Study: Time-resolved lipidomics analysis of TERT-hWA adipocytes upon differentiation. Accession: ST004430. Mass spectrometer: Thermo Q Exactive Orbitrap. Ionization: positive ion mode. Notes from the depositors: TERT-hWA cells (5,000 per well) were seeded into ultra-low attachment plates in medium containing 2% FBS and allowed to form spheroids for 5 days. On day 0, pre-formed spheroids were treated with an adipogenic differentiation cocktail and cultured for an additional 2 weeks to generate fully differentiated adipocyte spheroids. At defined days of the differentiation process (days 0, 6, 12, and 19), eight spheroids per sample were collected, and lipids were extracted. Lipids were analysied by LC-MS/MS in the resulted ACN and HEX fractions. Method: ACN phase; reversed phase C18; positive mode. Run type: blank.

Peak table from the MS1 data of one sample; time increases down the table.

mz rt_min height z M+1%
328.2485 18.39 4.3e4 - -
674.7752 18.39 4.3e4 - -
353.1941 18.39 4.1e4 - -
285.1693 18.39 4.0e4 - -
310.2008 18.43 5.3e4 - -
301.1631 18.43 4.3e4 - -
750.5605 18.43 3.8e4 - -
886.7692 18.48 7.6e4 - -
329.2303 18.48 7.0e4 - -
954.7568 18.48 4.7e4 - -
392.2288 18.56 4.0e4 - -
298.2459 18.56 3.9e4 - -
613.1842 18.61 4.0e4 - -
672.5267 18.65 4.6e4 - -
556.9444 18.65 4.3e4 - -
441.2106 18.74 4.4e4 - -
267.2320 18.74 3.7e4 - -
672.7783 18.79 4.4e4 - -
463.1318 18.79 3.7e4 - -
353.9015 18.79 3.5e4 - -
295.9428 18.83 5.2e4 - -
371.8851 18.83 4.4e4 - -
364.3061 18.83 3.5e4 - -
357.2039 18.87 4.5e4 - -
379.2532 18.87 4.3e4 - -
321.2056 18.87 4.3e4 - -
322.2957 18.87 3.9e4 - -
305.2523 18.92 5.4e4 - -
344.0352 18.92 4.2e4 - -
438.3494 18.92 4.1e4 - -
253.1208 18.92 3.8e4 - -
399.2005 18.96 4.8e4 - -
625.8504 18.96 4.8e4 - -
448.3509 18.96 4.3e4 - -
298.2459 18.96 4.2e4 - -
368.8720 19.01 4.3e4 - -
256.1548 19.01 3.8e4 - -
276.1810 19.05 5.5e4 - -
351.1784 19.05 4.7e4 - -
309.2840 19.05 4.4e4 - -
631.8102 19.05 4.4e4 - -
330.2641 19.05 4.2e4 - -
341.2670 19.05 4.2e4 - -
341.0940 19.05 3.7e4 - -
470.8127 19.10 6.4e4 - -
456.2305 19.10 5.8e4 - -
432.9192 19.10 4.4e4 - -
328.2485 19.10 3.9e4 - -
562.5211 19.10 3.8e4 - -
310.2007 19.14 4.9e4 - -
368.4255 19.14 4.7e4 - -
413.3232 19.14 3.7e4 - -
334.2229 19.18 4.7e4 - -
319.2847 19.18 3.9e4 - -
818.7821 19.23 9.5e4 - -
446.8885 19.23 8.6e4 - -
674.7752 19.23 5.1e4 - -
258.2069 19.23 4.5e4 - -
346.0323 19.23 4.2e4 - -
1032.7741 19.27 6.0e4 - -
431.2385 19.27 4.8e4 - -
381.3414 19.27 4.6e4 - -
271.2273 19.27 4.0e4 - -
400.9035 19.32 5.3e4 - -
762.8209 19.36 8.0e4 - -
468.8908 19.36 5.6e4 - -
638.6573 19.36 3.8e4 - -
693.8371 19.41 4.9e4 - -
684.8042 19.45 9.8e4 - -
265.1051 19.45 4.8e4 - -
556.9441 19.45 4.2e4 - -
421.8891 19.49 4.8e4 - -
267.2322 19.49 4.8e4 - -
286.2744 19.49 3.8e4 - -
820.7396 19.54 7.3e4 - -
252.2174 19.54 5.4e4 - -
825.6958 19.58 6.4e4 - -
628.1940 19.58 4.3e4 - -
441.2108 19.58 4.2e4 - -
613.1843 19.58 4.1e4 - -
289.1776 19.58 3.9e4 - -
898.7896 19.67 1.3e5 1 60
700.6285 19.67 1.2e5 1 47
903.7419 19.67 1.1e5 1 76
974.8151 19.67 7.2e4 - -
438.3498 19.67 4.5e4 - -
321.2410 19.67 4.1e4 - -
672.7785 19.67 3.9e4 - -
851.7107 19.72 5.7e4 - -
427.2464 19.72 5.1e4 - -
464.2939 19.72 4.3e4 - -
318.1188 19.72 4.1e4 - -
261.1313 19.76 6.8e4 - -
846.7561 19.76 6.5e4 - -
463.1316 19.76 4.3e4 - -
305.1722 19.76 4.1e4 - -
385.2927 19.76 4.1e4 - -
872.7718 19.80 1.1e5 1 50
877.7270 19.80 1.1e5 1 86
316.2123 19.80 5.2e4 - -
289.1415 19.80 4.4e4 - -
346.0323 19.80 4.1e4 - -
439.8725 19.85 5.6e4 - -
420.2602 19.89 5.4e4 - -
258.2070 19.89 4.5e4 - -
606.7881 19.89 4.3e4 - -
555.1775 19.89 4.1e4 - -
448.3510 19.94 5.0e4 - -
276.1448 19.94 4.4e4 - -
286.2745 19.94 4.1e4 - -
309.2840 19.98 4.9e4 - -
357.2041 19.98 4.9e4 - -
626.8455 20.03 1.2e5 - -
381.3413 20.03 4.7e4 - -
803.5446 20.03 4.5e4 - -
301.1634 20.03 4.0e4 - -
336.2383 20.03 3.9e4 - -
300.1810 20.07 4.9e4 - -
507.8602 20.07 4.6e4 - -
538.1459 20.07 4.4e4 - -
672.7784 20.07 4.3e4 - -
709.8261 20.11 8.2e4 - -
954.7567 20.11 5.5e4 - -
295.1902 20.11 4.7e4 - -
252.0507 20.16 4.2e4 - -
375.2144 20.20 5.4e4 - -
328.2486 20.20 5.3e4 - -
489.8768 20.20 4.8e4 - -
601.4727 20.20 4.6e4 - -
563.3706 20.20 4.5e4 - -
638.6575 20.20 4.3e4 - -
582.5944 20.25 4.7e4 - -
964.7862 20.29 8.7e4 - -
665.4616 20.29 4.7e4 - -
845.8008 20.29 4.6e4 - -
855.8299 20.29 4.6e4 - -
369.2978 20.29 4.3e4 - -
694.8332 20.34 9.9e4 - -
777.8136 20.34 7.2e4 - -
304.2124 20.34 4.9e4 - -
556.9442 20.34 4.6e4 - -
346.0324 20.34 4.5e4 - -
316.2123 20.38 5.1e4 - -
285.1692 20.38 5.0e4 - -
436.8584 20.38 4.8e4 - -
615.5809 20.38 4.3e4 - -
264.9287 20.42 9.2e4 - -
253.1051 20.42 4.9e4 - -
368.2922 20.42 4.4e4 - -
291.1570 20.42 3.7e4 - -
344.1860 20.47 4.7e4 - -
631.8099 20.47 4.5e4 - -
344.0351 20.47 4.4e4 - -
285.2428 20.51 5.4e4 - -
555.1777 20.51 4.3e4 - -
400.2981 20.51 3.9e4 - -
833.2433 20.51 3.8e4 - -
348.2023 20.56 5.0e4 - -
625.8499 20.56 5.0e4 - -
363.9303 20.60 1.0e5 - -
628.1941 20.60 4.0e4 - -
298.2460 20.65 4.0e4 - -
420.2600 20.69 5.2e4 - -
895.7164 20.73 1.2e5 - -
567.8928 20.73 6.8e4 - -
352.2338 20.73 5.6e4 - -
315.1498 20.73 5.4e4 - -
272.2588 20.73 5.3e4 - -
402.3584 20.73 5.2e4 - -
400.9033 20.73 5.1e4 - -
339.1784 20.73 4.4e4 - -
336.2384 20.73 4.3e4 - -
896.7986 20.78 1.1e5 - -
822.7540 20.78 5.4e4 - -
409.2723 20.78 5.2e4 - -
462.1473 20.82 7.5e4 - -
787.8422 20.82 6.4e4 - -
827.7099 20.82 6.4e4 - -
332.9160 20.82 6.2e4 - -
285.2427 20.82 5.9e4 - -
319.2846 20.82 4.8e4 - -
306.9437 20.82 4.0e4 - -
713.5579 20.87 8.3e4 - -
751.5142 20.87 5.0e4 - -
321.2406 20.87 4.5e4 - -
898.7963 20.87 4.3e4 - -
276.2174 20.91 5.9e4 - -
562.5206 20.91 4.7e4 - -
392.2288 20.91 4.7e4 - -
489.8768 20.96 4.6e4 - -
353.1941 20.96 4.6e4 - -
311.2947 20.96 4.0e4 - -
796.7401 21.00 7.8e4 - -
316.1755 21.00 7.0e4 - -
801.6953 21.00 7.0e4 - -
613.1839 21.00 5.2e4 - -
334.2952 21.00 4.4e4 - -
391.2582 21.00 3.8e4 - -
309.2839 21.04 5.6e4 - -
297.2791 21.04 4.1e4 - -
